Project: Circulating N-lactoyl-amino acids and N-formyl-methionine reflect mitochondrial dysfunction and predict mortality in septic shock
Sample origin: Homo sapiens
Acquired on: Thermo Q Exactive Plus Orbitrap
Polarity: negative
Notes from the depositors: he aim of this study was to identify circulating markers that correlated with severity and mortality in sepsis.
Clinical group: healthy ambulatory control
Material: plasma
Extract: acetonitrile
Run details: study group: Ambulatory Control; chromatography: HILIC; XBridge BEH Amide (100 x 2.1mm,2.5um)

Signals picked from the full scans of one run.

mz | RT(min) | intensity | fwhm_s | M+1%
127.051 | 3.69 | 1.2e5 | 5 | -
106.923 | 3.69 | 8.9e4 | 25 | -
836.008 | 3.69 | 5.2e4 | 13 | -
328.484 | 3.69 | 4.9e4 | 23 | -
836.674 | 3.69 | 4.1e4 | 25 | -
696.664 | 3.69 | 3.9e4 | 16 | -
946.009 | 3.69 | 3.6e4 | 9 | -
356.983 | 3.69 | 3.4e4 | 11 | -
248.979 | 3.69 | 3.1e4 | 11 | -
315.210 | 3.69 | 3.0e4 | 11 | -
138.056 | 3.69 | 2.8e4 | 6 | -
943.013 | 3.69 | 2.7e4 | 15 | -
128.035 | 3.71 | 6.6e5 | 10 | -
105.019 | 3.71 | 2.9e5 | 10 | -
279.233 | 3.71 | 2.9e5 | 19 | 22
108.030 | 3.71 | 2.2e5 | 11 | -
74.940 | 3.71 | 2.0e5 | 27 | -
173.082 | 3.71 | 2.0e5 | 7 | -
144.970 | 3.71 | 1.6e5 | 21 | -
123.949 | 3.71 | 1.5e5 | 23 | -
150.056 | 3.71 | 1.5e5 | 5 | -
125.946 | 3.71 | 1.3e5 | 23 | -
230.023 | 3.71 | 1.2e5 | 10 | -
257.176 | 3.71 | 1.2e5 | 7 | -
121.033 | 3.71 | 1.2e5 | 9 | -
120.049 | 3.71 | 9.0e4 | 10 | -
203.050 | 3.71 | 7.8e4 | 9 | -
261.007 | 3.71 | 7.2e4 | 7 | -
126.056 | 3.71 | 6.2e4 | 9 | -
838.671 | 3.71 | 5.0e4 | 11 | -
138.020 | 3.71 | 5.0e4 | 30 | -
355.984 | 3.71 | 4.9e4 | 7 | -
330.481 | 3.71 | 4.6e4 | 20 | -
241.965 | 3.71 | 4.4e4 | 21 | -
291.210 | 3.71 | 4.4e4 | 14 | -
159.103 | 3.71 | 3.3e4 | 20 | -
783.006 | 3.71 | 3.0e4 | 16 | -
250.976 | 3.71 | 3.0e4 | 7 | -
88.004 | 3.73 | 6.9e5 | 12 | 5
142.051 | 3.73 | 5.0e5 | 12 | 11
131.035 | 3.73 | 4.8e5 | 10 | -
144.067 | 3.73 | 4.7e5 | 6 | 11
112.999 | 3.73 | 4.5e5 | 11 | 12
145.051 | 3.73 | 4.5e5 | 7 | -
85.030 | 3.73 | 4.5e5 | 5 | -
166.018 | 3.73 | 4.2e5 | 6 | -
158.082 | 3.73 | 3.8e5 | 6 | -
147.066 | 3.73 | 3.5e5 | 5 | -
161.082 | 3.73 | 3.2e5 | 4 | -
283.264 | 3.73 | 2.8e5 | 22 | 22
119.045 | 3.73 | 2.7e5 | 12 | -
167.066 | 3.73 | 2.3e5 | 7 | -
255.160 | 3.73 | 2.3e5 | 6 | -
130.051 | 3.73 | 2.0e5 | 14 | -
126.031 | 3.73 | 2.0e5 | 12 | -
159.066 | 3.73 | 2.0e5 | 10 | -
187.098 | 3.73 | 1.9e5 | 9 | -
241.119 | 3.73 | 1.7e5 | 6 | -
123.048 | 3.73 | 1.5e5 | 11 | -
196.029 | 3.73 | 1.5e5 | 6 | -
127.015 | 3.73 | 1.4e5 | 16 | -
112.015 | 3.73 | 1.3e5 | 19 | -
245.013 | 3.73 | 1.2e5 | 5 | -
178.051 | 3.73 | 1.2e5 | 10 | -
307.048 | 3.73 | 1.1e5 | 5 | -
143.071 | 3.73 | 1.1e5 | 32 | -
217.035 | 3.73 | 9.8e4 | 9 | -
222.077 | 3.73 | 8.5e4 | 4 | -
121.044 | 3.73 | 7.4e4 | 7 | -
157.062 | 3.73 | 7.2e4 | 10 | -
137.024 | 3.73 | 6.9e4 | 26 | -
303.233 | 3.73 | 6.7e4 | 17 | -
157.050 | 3.73 | 6.6e4 | 20 | -
143.035 | 3.73 | 6.5e4 | 19 | -
269.212 | 3.73 | 6.4e4 | 15 | -
156.030 | 3.73 | 6.3e4 | 10 | -
201.113 | 3.73 | 6.2e4 | 9 | -
141.031 | 3.73 | 5.4e4 | 25 | -
170.046 | 3.73 | 5.0e4 | 10 | -
171.066 | 3.73 | 4.9e4 | 15 | -
99.045 | 3.73 | 4.4e4 | 12 | -
185.082 | 3.73 | 4.1e4 | 17 | -
172.098 | 3.73 | 4.1e4 | 7 | -
140.035 | 3.73 | 4.0e4 | 16 | -
295.228 | 3.73 | 3.4e4 | 14 | -
134.036 | 3.73 | 3.3e4 | 30 | -
138.031 | 3.73 | 3.2e4 | 14 | -
100.041 | 3.73 | 3.2e4 | 6 | -
214.077 | 3.75 | 6.3e5 | 4 | -
253.083 | 3.75 | 6.0e5 | 4 | -
126.987 | 3.75 | 5.4e5 | 5 | -
300.039 | 3.75 | 5.0e5 | 5 | -
74.025 | 3.75 | 4.0e5 | 15 | -
167.046 | 3.75 | 3.5e5 | 11 | -
132.055 | 3.75 | 3.2e5 | 5 | 10
93.997 | 3.75 | 3.2e5 | 4 | -
207.014 | 3.75 | 3.0e5 | 7 | -
254.040 | 3.75 | 2.9e5 | 5 | -
251.021 | 3.75 | 2.8e5 | 5 | -
144.030 | 3.75 | 2.7e5 | 5 | -
94.981 | 3.75 | 2.5e5 | 5 | -
210.033 | 3.75 | 2.5e5 | 5 | -
79.957 | 3.75 | 2.1e5 | 5 | -
281.249 | 3.75 | 2.1e5 | 19 | -
314.056 | 3.75 | 1.9e5 | 5 | -
106.055 | 3.75 | 1.8e5 | 4 | -
249.061 | 3.75 | 1.6e5 | 5 | -
252.080 | 3.75 | 1.6e5 | 4 | -
180.034 | 3.75 | 1.5e5 | 5 | -
284.991 | 3.75 | 1.5e5 | 5 | -
250.024 | 3.75 | 1.5e5 | 5 | -
106.063 | 3.75 | 1.5e5 | 4 | -
328.998 | 3.75 | 1.5e5 | 9 | -
332.017 | 3.75 | 1.5e5 | 6 | -
253.043 | 3.75 | 1.4e5 | 5 | -
195.033 | 3.75 | 1.3e5 | 5 | -
92.975 | 3.75 | 1.3e5 | 26 | -
288.010 | 3.75 | 1.2e5 | 5 | -
189.004 | 3.75 | 1.2e5 | 7 | -
159.030 | 3.75 | 1.2e5 | 5 | -
112.040 | 3.75 | 1.2e5 | 24 | -
173.046 | 3.75 | 1.1e5 | 5 | -
250.039 | 3.75 | 8.8e4 | 12 | -
253.145 | 3.75 | 8.6e4 | 7 | -
331.021 | 3.75 | 8.0e4 | 5 | -
253.217 | 3.75 | 7.6e4 | 20 | -
303.002 | 3.75 | 7.6e4 | 11 | -
137.987 | 3.75 | 7.1e4 | 11 | -
122.025 | 3.75 | 7.1e4 | 33 | -
182.950 | 3.75 | 7.0e4 | 10 | -
328.002 | 3.75 | 6.5e4 | 6 | -
306.021 | 3.75 | 5.7e4 | 5 | -
114.056 | 3.75 | 5.7e4 | 20 | -
156.067 | 3.75 | 5.3e4 | 16 | -
94.972 | 3.75 | 4.9e4 | 23 | -
297.244 | 3.75 | 3.9e4 | 15 | -
269.249 | 3.75 | 3.6e4 | 15 | -
94.995 | 3.75 | 3.6e4 | 17 | -
154.026 | 3.75 | 3.2e4 | 9 | -
103.015 | 3.75 | 3.1e4 | 23 | -
120.038 | 3.75 | 3.0e4 | 10 | -
115.040 | 3.77 | 4.5e5 | 17 | 7
232.028 | 3.77 | 2.0e5 | 5 | -
278.938 | 3.77 | 1.3e5 | 25 | 23
158.046 | 3.77 | 1.1e5 | 7 | -
190.018 | 3.77 | 1.0e5 | 9 | -
395.128 | 3.77 | 1.0e5 | 10 | -
91.051 | 3.77 | 8.9e4 | 28 | -
277.942 | 3.77 | 7.5e4 | 21 | -
123.020 | 3.77 | 4.9e4 | 24 | -
76.032 | 3.77 | 2.9e4 | 14 | -
169.087 | 3.77 | 2.5e4 | 21 | -
312.909 | 3.79 | 2.6e5 | 10 | -
100.004 | 3.79 | 2.2e5 | 10 | -
276.018 | 3.79 | 1.1e5 | 9 | -
314.905 | 3.79 | 1.1e5 | 10 | -
128.047 | 3.79 | 1.1e5 | 7 | -
311.995 | 3.79 | 8.6e4 | 7 | -
311.912 | 3.79 | 7.7e4 | 7 | -
187.121 | 3.79 | 6.4e4 | 5 | -
345.155 | 3.79 | 6.0e4 | 10 | -
93.035 | 3.79 | 5.9e4 | 9 | -
380.906 | 3.79 | 5.2e4 | 15 | -
136.052 | 3.79 | 5.0e4 | 25 | -
358.912 | 3.79 | 3.6e4 | 23 | -
235.931 | 3.79 | 2.8e4 | 34 | -
224.028 | 3.81 | 2.5e5 | 10 | -
325.165 | 3.81 | 1.3e5 | 7 | -
289.189 | 3.81 | 1.0e5 | 7 | -
217.108 | 3.81 | 1.0e5 | 9 | -
233.084 | 3.81 | 1.0e5 | 6 | -
278.027 | 3.81 | 9.7e4 | 5 | -
143.131 | 3.81 | 8.6e4 | 6 | -
88.041 | 3.81 | 8.6e4 | 30 | -
236.103 | 3.81 | 8.4e4 | 6 | -
327.162 | 3.81 | 7.7e4 | 7 | -
209.934 | 3.81 | 5.5e4 | 11 | -
300.968 | 3.81 | 5.3e4 | 14 | -
336.899 | 3.81 | 4.6e4 | 5 | -
280.132 | 3.81 | 3.7e4 | 6 | -
169.123 | 3.81 | 3.4e4 | 47 | -
210.932 | 3.83 | 2.1e5 | 12 | -
91.030 | 3.83 | 1.7e5 | 9 | -
217.029 | 3.83 | 1.3e5 | 5 | -
242.044 | 3.83 | 9.4e4 | 7 | -
248.064 | 3.83 | 8.3e4 | 12 | -
110.025 | 3.83 | 7.6e4 | 31 | -
163.007 | 3.83 | 6.3e4 | 10 | -
359.152 | 3.83 | 6.2e4 | 7 | -
226.023 | 3.83 | 5.2e4 | 8 | -
316.109 | 3.83 | 4.0e4 | 6 | -
227.021 | 3.83 | 3.9e4 | 5 | -
177.040 | 3.83 | 3.5e4 | 15 | -
208.935 | 3.85 | 5.7e5 | 10 | -
300.018 | 3.85 | 3.2e5 | 5 | -
100.023 | 3.85 | 2.8e5 | 6 | -
234.931 | 3.85 | 1.7e5 | 11 | -
159.939 | 3.85 | 1.6e5 | 6 | -
144.103 | 3.85 | 1.4e5 | 9 | -
144.012 | 3.85 | 1.3e5 | 6 | -
181.072 | 3.85 | 1.2e5 | 8 | -
253.093 | 3.85 | 1.0e5 | 8 | -
273.146 | 3.85 | 1.0e5 | 8 | -
121.051 | 3.85 | 6.4e4 | 9 | -
132.946 | 3.85 | 6.3e4 | 11 | -
187.061 | 3.85 | 5.7e4 | 15 | -
220.061 | 3.85 | 4.7e4 | 6 | -
259.113 | 3.85 | 4.5e4 | 8 | -
128.892 | 3.85 | 3.3e4 | 5 | -
160.935 | 3.87 | 6.3e5 | 5 | -
135.895 | 3.87 | 6.0e5 | 8 | 6
315.042 | 3.87 | 4.9e5 | 9 | -
511.291 | 3.87 | 3.9e5 | 5 | -
174.077 | 3.87 | 3.5e5 | 6 | -
220.971 | 3.87 | 3.3e5 | 13 | -
336.073 | 3.87 | 3.3e5 | 5 | -
254.939 | 3.87 | 2.9e5 | 41 | -
238.913 | 3.87 | 2.8e5 | 5 | -
132.900 | 3.87 | 2.6e5 | 9 | -
343.995 | 3.87 | 2.0e5 | 8 | -
251.945 | 3.87 | 1.9e5 | 12 | -
168.832 | 3.87 | 1.6e5 | 9 | -
371.105 | 3.87 | 1.5e5 | 9 | -
214.997 | 3.87 | 1.4e5 | 19 | -
222.968 | 3.87 | 1.4e5 | 14 | -
253.942 | 3.87 | 1.3e5 | 12 | -
246.992 | 3.87 | 1.1e5 | 8 | -
117.929 | 3.87 | 1.0e5 | 9 | -
332.077 | 3.87 | 9.5e4 | 5 | -
257.819 | 3.87 | 9.2e4 | 15 | -
166.984 | 3.87 | 9.1e4 | 15 | -
267.073 | 3.87 | 8.1e4 | 6 | -
442.142 | 3.87 | 8.0e4 | 8 | -
500.279 | 3.87 | 7.5e4 | 7 | -
316.890 | 3.87 | 7.2e4 | 10 | -
373.102 | 3.87 | 6.2e4 | 6 | -
132.030 | 3.87 | 5.9e4 | 15 | -
192.911 | 3.87 | 5.6e4 | 9 | -
138.890 | 3.87 | 5.0e4 | 8 | -
333.023 | 3.87 | 4.9e4 | 6 | -
216.993 | 3.87 | 4.8e4 | 15 | -
114.934 | 3.87 | 4.7e4 | 14 | -
112.896 | 3.87 | 4.5e4 | 11 | -
355.919 | 3.87 | 4.4e4 | 26 | -
266.998 | 3.87 | 3.7e4 | 10 | -
126.020 | 3.87 | 3.3e4 | 31 | -
202.961 | 3.87 | 3.3e4 | 6 | -
279.039 | 3.87 | 3.3e4 | 8 | -
196.986 | 3.87 | 3.2e4 | 9 | -
346.118 | 3.87 | 3.1e4 | 8 | -
221.970 | 3.87 | 3.1e4 | 10 | -
255.938 | 3.87 | 2.8e4 | 5 | -
276.978 | 3.89 | 6.1e5 | 6 | -
201.027 | 3.89 | 4.7e5 | 10 | -
174.964 | 3.89 | 4.5e5 | 13 | 10
166.835 | 3.89 | 4.4e5 | 10 | -
229.048 | 3.89 | 4.0e5 | 9 | -
98.967 | 3.89 | 3.9e5 | 15 | -
219.037 | 3.89 | 3.8e5 | 8 | -
213.017 | 3.89 | 3.8e5 | 8 | -
300.182 | 3.89 | 3.6e5 | 4 | -
294.993 | 3.89 | 3.4e5 | 6 | -
154.881 | 3.89 | 3.2e5 | 10 | -
158.021 | 3.89 | 3.1e5 | 10 | 19
225.113 | 3.89 | 2.9e5 | 4 | -
140.913 | 3.89 | 2.8e5 | 9 | -
525.270 | 3.89 | 2.8e5 | 5 | -
115.015 | 3.89 | 2.7e5 | 11 | -
278.975 | 3.89 | 2.2e5 | 8 | -
226.997 | 3.89 | 2.0e5 | 19 | -
195.906 | 3.89 | 1.9e5 | 10 | -
142.910 | 3.89 | 1.8e5 | 9 | -
235.068 | 3.89 | 1.7e5 | 9 | -
263.051 | 3.89 | 1.5e5 | 5 | -
275.982 | 3.89 | 1.5e5 | 6 | -
161.842 | 3.89 | 1.4e5 | 10 | -
200.986 | 3.89 | 1.4e5 | 9 | -
231.045 | 3.89 | 1.3e5 | 9 | -
215.014 | 3.89 | 1.3e5 | 9 | -
277.978 | 3.89 | 1.3e5 | 6 | -
221.034 | 3.89 | 1.3e5 | 9 | -
284.000 | 3.89 | 1.3e5 | 5 | -
159.845 | 3.89 | 1.2e5 | 10 | -
128.999 | 3.89 | 1.2e5 | 6 | -
226.816 | 3.89 | 1.2e5 | 10 | -
269.051 | 3.89 | 1.1e5 | 5 | -
157.027 | 3.89 | 1.1e5 | 10 | -
173.968 | 3.89 | 1.1e5 | 11 | -
260.041 | 3.89 | 1.1e5 | 5 | -
130.087 | 3.89 | 1.1e5 | 9 | -
186.077 | 3.89 | 1.1e5 | 8 | -
168.858 | 3.89 | 9.9e4 | 10 | -
255.822 | 3.89 | 9.7e4 | 13 | -
153.869 | 3.89 | 9.5e4 | 6 | -
147.047 | 3.89 | 8.8e4 | 9 | -
224.819 | 3.89 | 8.6e4 | 9 | -
157.037 | 3.89 | 8.5e4 | 10 | -
293.997 | 3.89 | 8.0e4 | 6 | -
173.987 | 3.89 | 8.0e4 | 13 | -
186.023 | 3.89 | 7.8e4 | 5 | -
356.915 | 3.89 | 7.5e4 | 34 | -
275.036 | 3.89 | 7.2e4 | 11 | -
237.066 | 3.89 | 6.9e4 | 8 | -
173.057 | 3.89 | 6.8e4 | 10 | -
130.996 | 3.89 | 6.7e4 | 6 | -
156.043 | 3.89 | 6.3e4 | 6 | -
388.713 | 3.89 | 6.2e4 | 8 | -
155.866 | 3.89 | 5.8e4 | 8 | -
87.020 | 3.89 | 5.7e4 | 20 | -
163.839 | 3.89 | 5.6e4 | 11 | -
236.953 | 3.89 | 5.4e4 | 13 | -
173.093 | 3.89 | 5.4e4 | 6 | -
222.991 | 3.89 | 5.2e4 | 31 | -
271.041 | 3.89 | 4.9e4 | 15 | -
216.051 | 3.89 | 4.9e4 | 5 | -
114.031 | 3.89 | 4.6e4 | 9 | -
217.011 | 3.89 | 4.4e4 | 9 | -
231.028 | 3.89 | 4.3e4 | 9 | -
155.046 | 3.89 | 4.3e4 | 19 | -
342.078 | 3.89 | 4.2e4 | 10 | -
267.124 | 3.89 | 4.2e4 | 5 | -
196.903 | 3.89 | 4.1e4 | 8 | -
520.604 | 3.89 | 4.0e4 | 6 | -
124.040 | 3.89 | 4.0e4 | 25 | -
265.038 | 3.89 | 4.0e4 | 6 | -
237.003 | 3.89 | 4.0e4 | 6 | -
183.016 | 3.89 | 3.9e4 | 9 | -
120.057 | 3.89 | 3.7e4 | 16 | -
274.792 | 3.89 | 3.5e4 | 8 | -
337.040 | 3.89 | 3.3e4 | 6 | -
233.155 | 3.89 | 2.8e4 | 15 | -
210.842 | 3.91 | 6.6e5 | 9 | -
270.798 | 3.91 | 6.1e5 | 9 | -
266.804 | 3.91 | 5.6e5 | 9 | -
201.054 | 3.91 | 4.9e5 | 6 | -
208.845 | 3.91 | 4.8e5 | 9 | -
199.038 | 3.91 | 4.0e5 | 5 | -
241.145 | 3.91 | 3.9e5 | 5 | -
133.051 | 3.91 | 3.6e5 | 15 | -
173.004 | 3.91 | 3.6e5 | 6 | -
212.839 | 3.91 | 3.5e5 | 9 | -
284.775 | 3.91 | 2.8e5 | 9 | -
130.957 | 3.91 | 2.4e5 | 8 | -
328.757 | 3.91 | 2.2e5 | 9 | -
272.795 | 3.91 | 2.2e5 | 9 | -
227.129 | 3.91 | 2.1e5 | 5 | -
329.923 | 3.91 | 2.0e5 | 9 | -
286.772 | 3.91 | 1.9e5 | 10 | -
251.129 | 3.91 | 1.8e5 | 6 | -
403.067 | 3.91 | 1.8e5 | 5 | -
282.778 | 3.91 | 1.7e5 | 9 | -
203.051 | 3.91 | 1.7e5 | 6 | -
324.763 | 3.91 | 1.5e5 | 8 | -
201.035 | 3.91 | 1.4e5 | 8 | -
293.176 | 3.91 | 1.3e5 | 15 | -
175.001 | 3.91 | 1.3e5 | 6 | -
342.733 | 3.91 | 1.1e5 | 9 | -
344.731 | 3.91 | 1.0e5 | 9 | -
166.861 | 3.91 | 9.4e4 | 10 | -
231.064 | 3.91 | 9.1e4 | 5 | -
132.954 | 3.91 | 9.0e4 | 8 | -
444.674 | 3.91 | 8.9e4 | 9 | -
228.813 | 3.91 | 8.7e4 | 9 | -
214.836 | 3.91 | 7.8e4 | 9 | -
288.769 | 3.91 | 7.6e4 | 11 | -
460.648 | 3.91 | 7.4e4 | 8 | -
442.677 | 3.91 | 7.2e4 | 9 | -
171.832 | 3.91 | 6.5e4 | 11 | -
400.692 | 3.91 | 6.4e4 | 8 | -
502.633 | 3.91 | 6.3e4 | 8 | -
340.736 | 3.91 | 6.0e4 | 9 | -
500.636 | 3.91 | 5.9e4 | 5 | -
504.630 | 3.91 | 5.8e4 | 5 | -
446.671 | 3.91 | 5.7e4 | 8 | -
382.721 | 3.91 | 5.4e4 | 8 | -
221.053 | 3.91 | 4.8e4 | 5 | -
518.607 | 3.91 | 4.3e4 | 8 | -
576.565 | 3.91 | 4.1e4 | 5 | -
462.645 | 3.91 | 3.9e4 | 6 | -
404.686 | 3.91 | 3.8e4 | 6 | -
300.749 | 3.91 | 3.7e4 | 9 | -
578.562 | 3.91 | 3.4e4 | 6 | -
304.872 | 3.91 | 3.3e4 | 5 | -
139.051 | 3.91 | 3.0e4 | 24 | -
122.036 | 3.91 | 3.0e4 | 16 | -
326.760 | 3.94 | 2.6e5 | 9 | -
229.145 | 3.94 | 2.5e5 | 6 | -
91.030 | 3.94 | 2.3e5 | 6 | -
169.834 | 3.94 | 1.3e5 | 13 | -
384.718 | 3.94 | 1.3e5 | 9 | -
386.715 | 3.94 | 1.1e5 | 9 | -
167.837 | 3.94 | 1.0e5 | 14 | -
325.081 | 3.94 | 8.4e4 | 6 | -
402.689 | 3.94 | 6.8e4 | 9 | -
458.651 | 3.94 | 5.0e4 | 8 | -
560.591 | 3.94 | 4.0e4 | 6 | -
259.816 | 3.94 | 3.5e4 | 10 | -
562.588 | 3.94 | 2.8e4 | 5 | -
160.062 | 3.96 | 2.5e5 | 6 | -
170.833 | 3.96 | 3.8e4 | 10 | -
